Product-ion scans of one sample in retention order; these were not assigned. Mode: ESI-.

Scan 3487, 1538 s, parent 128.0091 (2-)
very strong: 78.0043 / 78.0151 / 78.0294 / 121.8735 / 121.8953 / 121.9218
strong: 77.9928 / 78.0203 / 78.0375 / 110.2874 / 121.8523 / 121.9064 / 128.0098
medium: 77.9813 / 78.0610 / 93.4864 / 93.7308 / 95.6006 / 101.4066 / 121.8155 / 121.8290 / 121.9399 / 121.9479

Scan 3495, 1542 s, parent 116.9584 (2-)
very strong: 60.9921 / 78.0058 / 78.0158 / 78.0286 / 121.8749 / 121.8939 / 121.9052 / 121.9188
strong: 72.9688 / 77.9904 / 78.0001 / 78.0202 / 78.0360 / 78.0408 / 93.7307 / 110.4565 / 121.8566 / 121.9295 / 121.9436
medium: 77.9954 / 78.0616 / 95.7412 / 95.7481 / 107.3877 / 110.4482 / 113.7277 / 128.8273 / 128.8378

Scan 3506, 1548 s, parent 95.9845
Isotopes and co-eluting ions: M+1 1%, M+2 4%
very strong: 77.9686 / 78.0032 / 78.0166 / 78.0277
strong: 77.9953 / 78.0088 / 78.0219 / 78.0390
medium: 57.0033 / 77.9816

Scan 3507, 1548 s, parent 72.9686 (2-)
very strong: 78.0037 / 78.0283
strong: 77.9994 / 78.0120 / 78.0178 / 78.0380
medium: 68.1784 / 69.9563 / 77.9914

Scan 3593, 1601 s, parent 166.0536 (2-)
very strong: 166.0537
strong: 79.9563
medium: 78.0059 / 78.0111 / 78.0159 / 78.0214 / 78.0283 / 78.0410 / 110.3185 / 121.8821 / 121.9005 / 121.9119 / 121.9270 / 121.9495
weak: 53.3712 / 77.9963 / 78.0337 / 80.9639 / 88.4464 / 108.5686 / 110.3280 / 121.7909 / 121.8622 / 128.6800

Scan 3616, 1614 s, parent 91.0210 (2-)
very strong: 74.9897 / 93.0003
medium: 59.9661 / 75.9613 / 78.0107 / 78.0240 / 78.0337 / 91.0210
weak: 53.3977 / 63.4203 / 71.6459 / 73.9455 / 77.9978 / 78.0053 / 78.0177 / 78.0432 / 81.3281 / 84.9446 / 87.2343 / 93.7909

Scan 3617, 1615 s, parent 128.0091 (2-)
very strong: 78.0167 / 78.0326 / 121.8849 / 121.8984 / 121.9095 / 121.9287
strong: 77.9967 / 78.0041 / 78.0098 / 78.0219 / 78.0270 / 78.0417 / 110.0877 / 121.8178 / 121.8597 / 121.9473 / 128.0091
medium: 64.7250 / 74.7692 / 77.9837 / 79.5855 / 93.7287 / 95.4326 / 97.0815 / 105.6767 / 108.0417 / 110.0967 / 114.2483

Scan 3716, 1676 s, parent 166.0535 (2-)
very strong: 166.0537
strong: 79.9563
medium: 77.9980 / 78.0067 / 78.0120 / 78.0208 / 78.0322 / 78.0374 / 78.0441 / 121.8876 / 121.9048 / 121.9273 / 121.9373
weak: 54.1880 / 58.2561 / 61.1046 / 63.6353 / 70.9037 / 78.0258 / 78.0358 / 84.5653 / 94.7802 / 110.1620 / 110.2088 / 121.8601 / 121.9500 / 121.9743 / 182.1967

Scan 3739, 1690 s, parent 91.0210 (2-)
very strong: 74.9897 / 93.0003
medium: 59.9662 / 75.9610 / 78.0091 / 78.0259 / 78.0300 / 78.0421 / 91.0212
weak: 76.0908 / 77.9949 / 77.9993 / 78.0181 / 78.0234 / 78.0371 / 93.7298 / 95.6936 / 99.7215 / 106.0807

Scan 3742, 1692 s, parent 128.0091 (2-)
very strong: 78.0216 / 78.0343 / 121.9112
strong: 77.9987 / 78.0074 / 78.0129 / 78.0458 / 110.2493 / 121.8645 / 121.8824 / 121.8925 / 121.9345 / 128.0094
medium: 54.1758 / 54.3027 / 65.1779 / 78.0655 / 93.1011 / 95.5745 / 110.2415 / 110.2584 / 118.3364 / 121.5700 / 121.8459 / 121.9561

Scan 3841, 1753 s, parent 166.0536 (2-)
very strong: 166.0536
strong: 79.9563
medium: 78.0009 / 78.0081 / 78.0214 / 78.0313 / 78.0412 / 121.8679 / 121.8813 / 121.8931 / 121.9074 / 121.9266 / 121.9462
weak: 70.0716 / 77.9880 / 78.0139 / 78.0368 / 78.0462 / 80.9639 / 93.7307 / 95.5982 / 110.2817 / 110.2911 / 121.9378 / 128.6306 / 128.6423 / 182.3056 / 182.3259

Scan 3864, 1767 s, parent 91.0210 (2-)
very strong: 74.9897 / 93.0003
medium: 59.9662 / 75.9612 / 78.0133 / 78.0204 / 78.0360 / 91.0210
weak: 58.8941 / 66.9130 / 74.8165 / 77.9839 / 78.0007 / 78.0059 / 78.0073 / 78.0176 / 78.0255 / 78.0307 / 78.0456 / 89.3375 / 93.7269 / 95.4898 / 96.3280

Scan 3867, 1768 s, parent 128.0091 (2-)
very strong: 78.0105 / 121.9089 / 121.9314
strong: 78.0197 / 78.0313 / 121.8819 / 121.8929
medium: 77.9875 / 77.9974 / 78.0253 / 78.0367 / 78.0429 / 78.0473 / 88.4447 / 93.7315 / 95.5762 / 95.5828 / 110.2568 / 110.2649 / 110.2737 / 112.9333 / 121.8654 / 121.9537 / 128.0092 / 139.1933 / 141.3966

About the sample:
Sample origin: Mus musculus
MS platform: Thermo Q Exactive HF hybrid Orbitrap
Sample: treatment: DRP-104 (sirpiglenastat, DON pro-drug); material: cultured cells; chromatography: HILIC; SeQuant ZIC- pHILIC (150 x 2.1mm, 5um)
Project: Targeting Pancreatic Cancer Metabolic Dependencies through Glutamine Antagonism.
